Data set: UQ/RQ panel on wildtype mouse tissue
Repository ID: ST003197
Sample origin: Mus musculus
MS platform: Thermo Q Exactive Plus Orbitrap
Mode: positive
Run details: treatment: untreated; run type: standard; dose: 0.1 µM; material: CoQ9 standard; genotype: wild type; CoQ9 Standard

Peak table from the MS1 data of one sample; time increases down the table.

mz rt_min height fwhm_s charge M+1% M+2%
629.5 1.85 2.9e4 1 - - -
607.0 1.86 8.7e3 2 - - -
613.4 1.86 1.3e4 1 - - -
658.0 1.86 1.1e4 2 - - -
614.5 1.86 8.3e3 3 - - -
636.0 1.87 1.5e4 1 - - -
679.5 1.87 1.2e4 2 - - -
730.5 1.87 9.4e3 2 1 42 -
635.5 1.87 2.3e4 2 1 38 -
657.5 1.87 1.3e4 2 - - -
737.5 1.87 1.2e4 2 1 33 -
665.0 1.87 1.1e4 1 - - -
606.4 1.87 1.0e4 2 - - -
715.5 1.87 9.7e3 1 - - -
686.5 1.87 1.7e4 2 - - -
634.5 1.87 1.2e4 19 - - -
687.0 1.87 1.1e4 2 - - -
781.6 1.87 8.7e3 4 - - -
941.5 1.87 8.4e3 4 - - -
925.5 1.87 1.9e4 3 - - -
708.5 1.87 1.8e4 34 - - -
614.0 1.87 1.2e4 2 - - -
709.0 1.87 1.2e4 1 - - -
693.5 1.87 9.4e3 2 1 52 -
642.5 1.88 1.4e4 2 1 43 -
716.5 1.88 8.5e3 3 - - -
620.4 1.88 1.5e4 65 - - -
909.5 1.88 1.4e4 2 - - -
694.0 1.88 8.7e3 2 - - -
926.5 1.89 1.1e4 3 - - -
629.5 1.89 2.0e4 1 - - -
603.5 1.90 1.1e4 1 1 41 -
612.5 1.90 1.4e4 5 - - -
760.2 1.92 1.1e4 5 - - -
603.5 1.93 1.4e4 3 - - -
714.6 1.93 9.7e3 5 - - -
909.5 1.93 1.8e4 2 - - -
909.5 1.94 2.0e4 2 - - -
758.6 1.95 3.8e4 7 - - -
763.6 1.96 1.2e4 11 - - -
603.5 1.96 1.5e4 1 1 36 -
644.5 1.97 9.4e3 34 - - -
603.5 1.98 1.4e4 1 - - -
790.6 2.00 1.7e4 4 - - -
647.5 2.00 2.8e4 2 1 60 -
603.5 2.00 1.5e4 2 1 44 -
616.5 2.00 1.0e4 1 - - -
680.5 2.01 1.5e4 3 1 58 -
601.5 2.01 1.4e4 11 1 50 -
817.7 2.01 9.1e3 1 - - -
761.6 2.01 4.2e4 8 - - -
836.5 2.02 3.8e4 1 - - -
758.6 2.02 4.1e4 8 - - -
909.5 2.03 1.8e4 5 - - -
670.5 2.04 8.5e3 2 1 51 -
663.5 2.04 3.9e4 1 - - -
603.5 2.05 1.3e4 2 1 45 -
817.7 2.05 9.5e3 1 - - -
670.5 2.06 9.4e3 4 - - -
761.6 2.06 3.9e4 4 - - -
772.6 2.07 8.9e3 11 - - -
603.5 2.07 1.7e4 1 - - -
909.5 2.09 1.9e4 4 - - -
610.2 2.09 1.3e4 13 - - -
790.6 2.10 1.6e4 7 - - -
817.7 2.10 9.4e3 1 - - -
603.5 2.11 1.6e4 3 1 46 -
763.6 2.12 1.1e4 66 - - -
817.7 2.12 1.0e4 1 - - -
605.5 2.13 9.4e3 3 - - -
909.5 2.13 1.9e4 2 - - -
817.7 2.13 1.2e4 2 - - -
665.5 2.14 1.2e4 10 - - -
836.5 2.14 4.3e4 10 - - -
603.5 2.14 1.6e4 1 1 44 -
790.6 2.15 1.4e4 1 - - -
758.6 2.16 4.1e4 7 - - -
603.5 2.16 1.6e4 2 1 35 -
601.5 2.17 1.4e4 28 - - -
761.6 2.17 4.1e4 4 - - -
817.7 2.17 1.0e4 1 - - -
790.6 2.18 1.3e4 2 - - -
909.5 2.18 2.0e4 3 - - -
634.5 2.18 1.3e4 34 - - -
680.5 2.19 1.1e4 4 1 62 -
802.7 2.19 9.3e3 37 - - -
817.7 2.19 9.3e3 2 - - -
626.5 2.20 1.1e4 9 - - -
790.6 2.20 1.7e4 7 - - -
909.5 2.21 1.9e4 2 - - -
817.7 2.22 9.2e3 1 - - -
603.5 2.22 1.8e4 2 - - -
603.5 2.24 1.4e4 1 - - -
758.6 2.25 3.8e4 4 - - -
839.6 2.25 8.2e3 1 - - -
817.7 2.26 1.0e4 2 - - -
603.5 2.27 1.6e4 2 1 49 -
605.5 2.28 8.2e3 1 - - -
909.5 2.28 1.9e4 1 - - -
817.7 2.28 9.6e3 1 - - -
790.6 2.29 1.4e4 4 - - -
817.7 2.30 9.9e3 1 - - -
760.2 2.31 1.1e4 31 1 67 -
909.5 2.31 2.1e4 2 - - -
817.7 2.31 9.8e3 2 - - -
761.6 2.32 4.0e4 5 - - -
630.6 2.33 1.0e4 10 - - -
909.5 2.33 2.0e4 1 - - -
603.5 2.34 1.6e4 2 - - -
817.7 2.34 9.8e3 2 - - -
603.5 2.35 1.6e4 1 - - -
605.5 2.36 9.1e3 1 - - -
629.5 2.36 2.8e4 32 - - -
876.6 2.37 8.8e3 9 - - -
817.7 2.37 8.6e3 1 - - -
761.6 2.37 4.3e4 9 - - -
603.5 2.38 1.5e4 1 1 42 -
605.5 2.38 8.5e3 2 1 46 -
909.5 2.39 1.9e4 3 - - -
790.6 2.40 1.5e4 6 - - -
603.5 2.41 1.5e4 2 - - -
909.5 2.42 2.1e4 2 - - -
603.5 2.43 1.5e4 1 - - -
605.5 2.43 8.4e3 1 - - -
686.2 2.43 1.2e4 35 - - -
817.7 2.43 9.9e3 1 - - -
790.6 2.43 1.4e4 2 - - -
909.5 2.44 1.8e4 2 - - -
817.7 2.44 8.1e3 1 - - -
907.6 2.45 8.6e3 4 - - -
836.5 2.45 4.2e4 17 - - -
605.5 2.45 9.8e3 1 - - -
758.6 2.46 3.9e4 12 - - -
817.7 2.46 1.0e4 1 - - -
790.6 2.46 1.4e4 3 - - -
610.2 2.47 1.2e4 1 - - -
909.5 2.47 2.1e4 2 - - -
647.5 2.48 2.7e4 2 1 60 -
680.5 2.48 1.4e4 1 1 48 -
790.6 2.48 1.4e4 4 - - -
817.7 2.48 9.0e3 1 - - -
909.5 2.49 2.0e4 4 - - -
603.5 2.49 1.6e4 1 - - -
605.5 2.49 8.8e3 3 - - -
629.5 2.50 2.8e4 5 - - -
603.5 2.51 1.4e4 2 - - -
817.7 2.51 1.0e4 2 - - -
603.5 2.52 1.4e4 1 - - -
817.7 2.52 9.3e3 1 - - -
625.5 2.52 9.5e3 3 - - -
758.6 2.53 3.7e4 4 - - -
629.5 2.53 2.4e4 1 - - -
610.2 2.53 1.3e4 95 - - -
603.5 2.54 1.5e4 1 1 53 -
836.5 2.54 3.8e4 2 - - -
648.5 2.54 1.5e4 2 - - -
760.2 2.54 1.2e4 94 - - -
817.7 2.54 9.4e3 1 - - -
605.5 2.54 9.1e3 2 - - -
909.5 2.55 1.8e4 1 - - -
790.6 2.56 1.4e4 3 - - -
603.5 2.56 1.6e4 1 - - -
909.5 2.57 1.8e4 1 - - -
817.7 2.57 9.9e3 1 - - -
625.5 2.57 8.9e3 2 - - -
817.6 2.58 8.5e3 1 - - -
603.5 2.58 1.3e4 1 - - -
605.5 2.58 8.3e3 1 - - -
836.5 2.60 4.1e4 6 - - -
909.5 2.60 2.1e4 4 - - -
605.5 2.61 8.4e3 1 - - -
790.6 2.61 1.5e4 6 - - -
758.6 2.62 3.9e4 4 - - -
685.2 2.62 1.4e4 122 - - -
910.6 2.62 1.2e4 25 - - -
625.5 2.63 9.1e3 5 - - -
702.4 2.64 8.4e3 5 - - -
758.6 2.65 3.6e4 2 - - -
603.5 2.65 1.7e4 4 - - -
619.5 2.65 1.0e4 3 - - -
708.5 2.67 1.6e4 15 - - -
605.5 2.67 8.2e3 3 - - -
680.5 2.67 1.0e4 3 - - -
758.6 2.68 4.1e4 2 - - -
603.5 2.68 1.6e4 1 1 34 -
790.6 2.69 1.5e4 4 - - -
836.5 2.69 3.9e4 6 - - -
686.2 2.69 1.2e4 96 - - -
603.5 2.70 1.4e4 1 - - -
909.5 2.71 1.9e4 7 - - -
603.5 2.71 1.3e4 1 - - -
817.7 2.71 1.1e4 9 - - -
802.7 2.72 8.7e3 12 - - -
758.6 2.72 3.7e4 4 - - -
603.5 2.72 1.6e4 1 1 39 -
625.5 2.73 8.7e3 2 - - -
766.5 2.73 1.1e4 17 - - -
605.5 2.74 9.0e3 2 - - -
603.5 2.74 1.4e4 1 - - -
790.6 2.74 1.4e4 3 - - -
603.5 2.75 1.5e4 1 - - -
648.5 2.76 1.2e4 3 - - -
817.7 2.76 1.1e4 2 - - -
647.5 2.77 2.2e4 3 - - -
680.5 2.77 1.2e4 6 - - -
835.6 2.77 8.6e3 5 - - -
836.5 2.78 4.1e4 2 - - -
603.5 2.78 1.7e4 2 1 56 -
601.5 2.78 1.5e4 22 - - -
605.5 2.78 8.5e3 1 - - -
817.7 2.80 1.0e4 2 - - -
909.5 2.81 2.1e4 3 - - -
790.6 2.81 1.4e4 4 - - -
605.5 2.81 9.2e3 1 - - -
605.5 2.82 9.1e3 2 - - -
625.5 2.83 9.6e3 3 - - -
817.7 2.83 8.7e3 1 - - -
647.5 2.84 2.7e4 1 - - -
790.6 2.84 1.4e4 1 - - -
817.7 2.84 9.9e3 2 - - -
603.5 2.85 1.5e4 2 - - -
909.5 2.85 1.9e4 2 - - -
790.6 2.85 1.5e4 3 - - -
832.2 2.86 1.2e4 53 - - -
761.6 2.86 3.8e4 2 - - -
605.5 2.86 8.4e3 1 1 52 -
715.5 2.88 9.5e3 4 - - -
663.5 2.89 4.0e4 1 - - -
909.5 2.89 2.0e4 5 - - -
836.5 2.90 4.0e4 10 - - -
761.6 2.90 3.8e4 9 - - -
817.7 2.90 9.8e3 3 - - -
625.5 2.90 9.5e3 1 - - -
790.6 2.91 1.5e4 4 - - -
714.5 2.91 1.7e4 5 - - -
625.5 2.91 9.7e3 2 - - -
758.6 2.91 3.8e4 12 - - -
663.5 2.93 4.3e4 1 - - -
790.6 2.94 1.5e4 3 - - -
817.7 2.94 9.2e3 2 - - -
611.2 2.94 8.2e3 23 - - -
909.5 2.94 1.7e4 1 - - -
603.5 2.94 1.6e4 4 - - -
758.6 2.97 3.7e4 5 - - -
629.5 2.97 2.7e4 39 - - -
684.2 2.97 2.2e4 143 - - -
909.5 2.98 2.0e4 2 - - -
625.5 2.98 9.0e3 3 - - -
817.7 2.98 1.1e4 2 - - -
836.5 2.99 3.7e4 2 - - -
603.5 2.99 1.5e4 9 - - -
758.2 3.00 1.8e4 190 - - -
790.6 3.00 1.4e4 5 - - -
817.7 3.02 1.1e4 8 - - -
836.5 3.03 3.5e4 6 - - -
615.4 3.03 8.2e3 4 - - -
625.5 3.06 8.8e3 6 - - -
605.5 3.11 8.2e3 8 - - -
625.5 3.15 9.2e3 6 - - -
909.5 3.17 1.9e4 4 - - -
758.6 3.19 3.7e4 11 - - -
603.5 3.19 1.4e4 6 - - -
909.5 3.24 2.0e4 5 - - -
625.5 3.25 8.3e3 6 - - -
603.5 3.26 1.4e4 5 - - -
790.6 3.33 1.4e4 28 - - -
838.6 3.35 9.2e3 6 - - -
605.5 3.35 8.8e3 8 - - -
625.5 3.35 8.5e3 7 - - -
909.5 3.37 1.8e4 6 - - -
603.5 3.39 1.6e4 7 1 36 -
629.5 3.45 2.6e4 18 - - -
909.5 3.45 1.8e4 4 1 63 -
758.6 3.46 3.6e4 3 - - -
836.5 3.49 4.1e4 35 - - -
790.6 3.50 1.3e4 15 - - -
644.5 3.53 1.0e4 24 - - -
909.5 3.55 1.8e4 10 - - -
603.5 3.55 1.5e4 14 - - -
605.6 3.55 9.0e3 7 - - -
817.7 3.59 1.0e4 7 - - -
680.5 3.60 2.3e4 6 - - -
605.5 3.80 8.8e3 6 - - -
603.5 3.82 1.6e4 11 - - -
909.5 3.83 2.1e4 23 - - -
651.5 3.83 8.1e3 12 - - -
649.5 3.85 1.7e4 7 - - -
832.2 3.85 1.1e4 71 - - -
603.5 3.86 1.9e4 2 - - -
801.7 3.87 2.0e4 47 - - -
774.6 3.87 9.4e3 10 - - -
602.5 3.88 9.4e3 4 - - -
906.6 3.89 2.1e4 39 - - -
859.5 3.89 9.8e3 27 - - -
750.5 3.89 9.1e3 6 - - -
651.5 3.90 8.2e3 2 - - -
834.6 3.91 2.4e4 10 - - -
634.5 3.91 2.3e4 11 - - -
644.5 3.91 1.9e4 8 - - -
782.6 3.92 3.7e4 22 - - -
766.5 3.93 2.5e4 9 - - -
801.7 3.93 2.3e4 9 - - -
735.6 3.93 1.0e4 9 - - -
651.5 3.94 1.3e4 7 - - -
839.6 3.94 1.2e4 3 - - -
647.5 3.96 2.5e4 8 - - -
625.5 3.96 1.5e4 11 - - -
605.5 3.96 1.5e4 7 1 46 -
774.6 3.96 1.3e4 4 - - -
749.5 3.96 1.1e4 17 - - -
890.6 3.96 8.7e3 38 - - -
784.6 3.98 4.3e4 18 - - -
700.5 3.98 1.1e4 6 - - -
766.5 3.99 2.9e4 3 1 47 -
783.6 3.99 1.9e4 34 - - -
610.6 3.99 1.8e4 4 - - -
796.5 3.99 1.1e4 4 - - -
680.5 4.00 3.6e4 3 - - -
811.6 4.00 3.4e4 17 - - -
813.7 4.00 2.4e4 23 - - -
817.7 4.00 1.8e4 11 - - -
774.6 4.00 1.8e4 5 - - -
612.5 4.00 1.7e4 6 - - -
706.5 4.00 1.7e4 7 - - -
656.5 4.00 9.5e3 6 - - -
834.6 4.01 2.8e4 9 1 55 -
846.6 4.01 1.1e4 15 - - -
737.5 4.01 1.0e4 9 - - -
806.6 4.02 3.2e4 18 - - -
734.6 4.02 2.7e4 21 1 71 -
840.5 4.02 1.8e4 13 1 83 -
862.6 4.02 1.5e4 19 - - -
900.8 4.02 9.5e3 14 - - -
603.5 4.03 3.3e4 10 - - -
601.5 4.03 2.9e4 14 - - -
610.6 4.03 2.6e4 6 - - -
768.6 4.03 2.6e4 13 - - -
619.4 4.03 1.8e4 4 - - -
744.6 4.03 1.7e4 8 - - -
645.4 4.03 1.7e4 9 - - -
723.5 4.03 1.6e4 10 - - -
776.6 4.03 1.4e4 10 1 55 -
839.6 4.03 1.3e4 4 - - -
956.8 4.03 1.1e4 9 1 50 -
692.5 4.03 1.0e4 8 - - -
684.5 4.03 9.6e3 6 - - -
707.5 4.03 9.4e3 4 - - -
738.5 4.03 8.3e3 10 - - -
630.6 4.04 1.3e4 6 - - -
753.5 4.04 1.2e4 12 - - -
703.5 4.04 1.1e4 7 - - -
661.5 4.04 1.1e4 6 - - -
765.5 4.04 1.1e4 4 - - -
728.6 4.04 1.0e4 9 - - -
982.8 4.04 9.1e3 9 1 64 -
797.6 4.05 3.2e4 2 - - -
742.6 4.05 1.3e4 6 - - -
644.5 4.06 4.3e4 2 - - -
731.6 4.06 1.5e4 3 - - -
683.4 4.06 1.1e4 6 - - -
855.7 4.06 9.4e3 6 - - -
824.6 4.06 9.3e3 6 - - -
719.4 4.06 8.4e3 11 - - -
766.5 4.07 4.2e4 12 - - -
833.4 4.07 2.7e4 7 - - -
702.4 4.07 2.5e4 6 - - -
615.6 4.07 1.9e4 5 - - -
643.5 4.07 1.7e4 7 - - -
659.5 4.07 1.6e4 4 - - -
938.5 4.07 1.6e4 6 - - -
748.5 4.07 1.4e4 10 - - -
854.2 4.07 1.4e4 2 - - -
674.5 4.07 1.3e4 8 - - -
637.4 4.07 1.2e4 25 - - -
852.4 4.07 1.2e4 4 - - -
662.4 4.07 9.6e3 7 - - -
717.5 4.08 1.9e4 6 - - -
726.6 4.08 1.7e4 4 - - -
728.6 4.08 1.2e4 3 - - -
864.7 4.08 9.9e3 4 - - -
706.5 4.09 3.7e4 3 1 48 -
656.5 4.09 2.6e4 6 1 57 -
612.2 4.09 1.8e4 2 1 48 -
640.5 4.09 1.5e4 7 - - -
835.6 4.09 1.5e4 4 - - -
646.5 4.09 1.1e4 9 - - -
687.5 4.09 8.5e3 14 - - -
724.5 4.10 1.6e4 11 1 70 -
714.5 4.10 1.5e4 4 - - -
909.7 4.10 1.4e4 6 - - -
908.6 4.10 1.4e4 12 - - -
846.6 4.10 1.3e4 6 - - -
820.5 4.10 1.3e4 4 - - -
699.5 4.10 1.2e4 6 - - -
603.5 4.11 4.3e4 7 1 25 -
700.6 4.11 3.6e4 6 - - -
601.5 4.11 3.5e4 6 1 47 -
774.6 4.11 2.7e4 4 - - -
778.2 4.11 2.7e4 4 1 71 -
630.6 4.11 2.6e4 6 - - -
